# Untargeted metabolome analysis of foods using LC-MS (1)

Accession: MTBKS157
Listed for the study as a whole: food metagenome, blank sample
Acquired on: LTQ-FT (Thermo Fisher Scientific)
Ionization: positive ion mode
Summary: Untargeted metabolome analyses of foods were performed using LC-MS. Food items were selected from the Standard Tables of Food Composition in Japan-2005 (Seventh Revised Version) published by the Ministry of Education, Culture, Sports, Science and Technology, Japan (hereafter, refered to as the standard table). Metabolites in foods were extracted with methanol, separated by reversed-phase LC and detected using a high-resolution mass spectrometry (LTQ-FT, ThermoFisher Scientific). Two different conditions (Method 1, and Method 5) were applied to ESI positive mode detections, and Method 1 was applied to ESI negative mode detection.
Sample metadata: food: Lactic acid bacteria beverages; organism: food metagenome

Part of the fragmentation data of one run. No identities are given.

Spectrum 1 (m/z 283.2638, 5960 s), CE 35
m/z	Intensity
93.1199	7
94.9766	20
115.0655	5
121.0940	4
135.0285	9
136.0598	6
149.0630	10
155.1633	4
225.1323	19
239.1287	8
243.2065	5
247.3033	58
248.2205	8
255.2625	6
265.2068	100
274.2653	17

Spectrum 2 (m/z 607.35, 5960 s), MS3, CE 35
m/z	Intensity
495.3620	37
551.3295	100

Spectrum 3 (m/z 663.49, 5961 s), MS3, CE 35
m/z	Intensity
495.3235	5
551.3620	57
607.3782	100

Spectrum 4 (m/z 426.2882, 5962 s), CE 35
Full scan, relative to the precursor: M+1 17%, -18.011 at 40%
m/z	Intensity
167.0157	10
173.0243	16
186.0274	5
201.0307	21
229.0372	5
234.0888	6
263.2871	6
271.1569	6
284.0913	7
332.3354	6
339.1508	19
357.4328	15
376.7551	5
391.2267	18
395.2548	11
396.3951	6
408.2610	100
409.2730	7

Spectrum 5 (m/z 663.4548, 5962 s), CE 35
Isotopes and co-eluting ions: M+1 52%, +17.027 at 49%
m/z	Intensity
495.4684	8
551.3681	54
607.3774	100

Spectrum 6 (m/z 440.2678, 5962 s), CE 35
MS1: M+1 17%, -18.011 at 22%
m/z	Intensity
276.7384	4
321.1384	5
353.2433	6
372.8589	5
376.4586	7
384.2405	8
386.9640	13
391.7179	4
403.8871	11
405.2715	11
408.2519	8
409.1572	9
422.0562	100
422.8302	6
423.4509	9

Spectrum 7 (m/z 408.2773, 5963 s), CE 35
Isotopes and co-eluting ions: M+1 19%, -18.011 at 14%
m/z	Intensity
124.8282	25
152.9046	19
169.0801	38
212.9333	27
227.2827	54
254.9783	62
257.0491	19
279.2292	62
316.1936	31
331.0663	36
337.3686	22
342.3635	28
356.7097	100
359.0756	73
359.7066	30
366.4251	52
373.1538	62
377.4303	87

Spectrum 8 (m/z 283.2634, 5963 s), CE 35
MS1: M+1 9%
m/z	Intensity
94.9284	9
100.9261	7
108.8699	9
110.9313	7
121.0896	7
135.0073	10
143.1129	4
149.0146	6
165.0502	5
225.2321	9
247.2868	36
265.2171	100

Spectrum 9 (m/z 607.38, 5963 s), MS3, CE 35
m/z	Intensity
495.3735	19
551.3555	100

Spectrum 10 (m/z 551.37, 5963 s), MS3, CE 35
m/z	Intensity
495.4170	100

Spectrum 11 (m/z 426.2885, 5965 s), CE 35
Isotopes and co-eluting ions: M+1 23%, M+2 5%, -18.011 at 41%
m/z	Intensity
151.0307	27
262.3135	33
281.0766	74
319.8245	25
332.1330	25
334.3580	14
340.1716	18
341.2033	28
357.2238	26
373.2738	13
377.1432	26
390.2770	52
391.1892	41
403.4569	70
405.3800	17
407.4560	46
408.3206	100
409.2650	21

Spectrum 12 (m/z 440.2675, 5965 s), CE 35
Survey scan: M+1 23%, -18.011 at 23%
m/z	Intensity
139.1471	10
147.1551	18
165.1770	10
211.1740	15
245.1467	10
284.9638	17
295.2834	11
312.0647	11
339.3011	13
355.3883	12
384.3570	15
387.4111	18
395.3227	10
403.8322	26
404.8838	39
421.4635	83
422.3488	100
423.3222	35

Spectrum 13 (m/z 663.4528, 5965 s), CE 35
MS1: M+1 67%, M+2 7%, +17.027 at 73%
m/z	Intensity
495.0994	5
551.3294	45
607.3576	100

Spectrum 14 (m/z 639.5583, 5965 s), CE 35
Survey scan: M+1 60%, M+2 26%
m/z	Intensity
311.2860	7
369.3397	17
371.3169	15
387.2969	7
389.2255	95
391.4203	9
406.7011	15
407.4633	14
429.7245	10
430.3288	9
443.4636	7
453.0965	9
551.5378	8
604.9997	13
611.4326	13
620.9185	10
621.5662	100
622.4761	16

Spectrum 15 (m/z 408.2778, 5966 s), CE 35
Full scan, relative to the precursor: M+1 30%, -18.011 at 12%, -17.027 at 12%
m/z	Intensity
173.0450	45
217.2209	17
236.1007	33
254.2698	22
279.3080	16
281.3236	12
285.2444	11
308.2529	19
323.1854	34
337.3724	64
353.8805	28
359.1702	17
367.2781	27
376.9651	40
380.1187	11
383.7885	15
390.4315	100
391.3213	11

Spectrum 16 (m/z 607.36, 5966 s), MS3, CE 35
m/z	Intensity
495.2946	28
551.3264	100

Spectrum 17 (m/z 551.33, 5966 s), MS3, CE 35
m/z	Intensity
495.3329	100

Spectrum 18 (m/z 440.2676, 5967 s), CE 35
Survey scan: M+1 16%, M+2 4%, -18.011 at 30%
m/z	Intensity
147.0139	13
167.1102	23
173.2170	20
187.0638	16
227.2280	11
229.1662	10
235.2392	12
242.8471	10
257.3157	9
308.9684	10
311.1487	12
348.3004	21
372.8978	9
384.3535	25
387.4509	9
404.8445	17
422.0942	100
422.8335	29

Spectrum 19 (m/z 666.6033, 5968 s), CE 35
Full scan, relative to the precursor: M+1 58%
m/z	Intensity
401.1439	9
499.5714	19
525.4573	15
549.6205	22
563.2094	22
566.6783	36
599.1073	22
617.2440	10
634.4392	25
635.4839	100
648.5154	28
650.8043	24

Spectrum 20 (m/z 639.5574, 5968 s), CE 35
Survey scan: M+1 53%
m/z	Intensity
297.3114	5
319.3983	4
371.2126	13
373.3210	5
389.4398	37
407.1617	9
412.2773	6
420.3278	11
487.3363	27
533.1067	10
549.7033	5
563.3828	5
567.7969	5
590.4813	6
595.4995	5
603.7430	8
611.6065	6
621.5627	100

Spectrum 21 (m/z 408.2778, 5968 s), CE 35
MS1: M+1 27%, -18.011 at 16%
m/z	Intensity
126.9013	10
154.9386	10
175.0022	7
209.2686	14
211.1452	7
243.1447	15
265.0096	7
296.9555	15
300.9102	14
341.2469	14
343.3258	8
348.1304	9
355.3981	19
359.4355	24
373.0198	20
377.2019	38
380.3789	11
390.2919	100

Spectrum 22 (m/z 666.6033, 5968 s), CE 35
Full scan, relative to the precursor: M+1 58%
m/z	Intensity
257.1174	24
320.9489	18
327.2646	24
355.3835	25
498.9639	11
505.1276	100
610.2988	39
611.0727	21
618.0543	23
621.6198	29
622.7640	35
625.3082	55
631.3171	15
649.6835	76

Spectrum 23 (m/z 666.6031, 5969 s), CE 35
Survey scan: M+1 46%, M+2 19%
m/z	Intensity
354.1855	8
410.3661	21
447.3666	12
463.5475	31
477.1823	13
520.5184	11
528.6277	68
563.4258	26
569.3833	8
596.1379	21
605.5775	6
610.3752	100
613.4662	35
622.0720	50
648.5910	62
649.3701	10

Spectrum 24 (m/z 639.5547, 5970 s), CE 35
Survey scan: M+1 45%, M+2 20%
m/z	Intensity
204.9068	8
224.9092	8
249.2830	13
362.3506	10
371.3741	17
387.2780	8
389.3128	83
403.3250	11
405.6609	9
407.0289	22
409.1528	8
487.4224	13
508.1248	7
553.9781	7
579.2964	7
611.3497	24
621.3377	100
622.6754	14

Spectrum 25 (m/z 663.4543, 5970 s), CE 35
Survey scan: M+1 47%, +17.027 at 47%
m/z	Intensity
495.0915	5
551.4139	14
552.4667	43
607.4221	32
608.3905	100

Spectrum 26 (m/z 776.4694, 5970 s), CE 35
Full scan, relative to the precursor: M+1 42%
m/z	Intensity
477.4565	6
567.1962	4
655.3434	80
715.2482	9
758.5814	23
759.2923	100

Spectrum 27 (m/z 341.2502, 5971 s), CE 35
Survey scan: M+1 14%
m/z	Intensity
120.8707	5
305.1533	5
323.3976	100

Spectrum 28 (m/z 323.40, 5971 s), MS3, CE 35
m/z	Intensity
123.0376	5
130.8445	5
135.1703	5
157.2069	5
169.1101	15
173.2418	7
195.2021	7
197.1058	16
216.9778	8
247.5111	8
253.1163	10
256.9775	8
269.3942	7
277.3801	22
279.0286	6
285.3871	6
287.1234	5
305.3294	100

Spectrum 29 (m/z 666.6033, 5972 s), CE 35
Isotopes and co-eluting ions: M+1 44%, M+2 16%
m/z	Intensity
278.9539	38
397.4703	58
415.2462	32
552.0810	41
610.1404	38
620.5684	33
649.3416	100

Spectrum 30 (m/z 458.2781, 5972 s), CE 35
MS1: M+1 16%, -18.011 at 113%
m/z	Intensity
353.6597	47
366.4857	25
440.4181	100
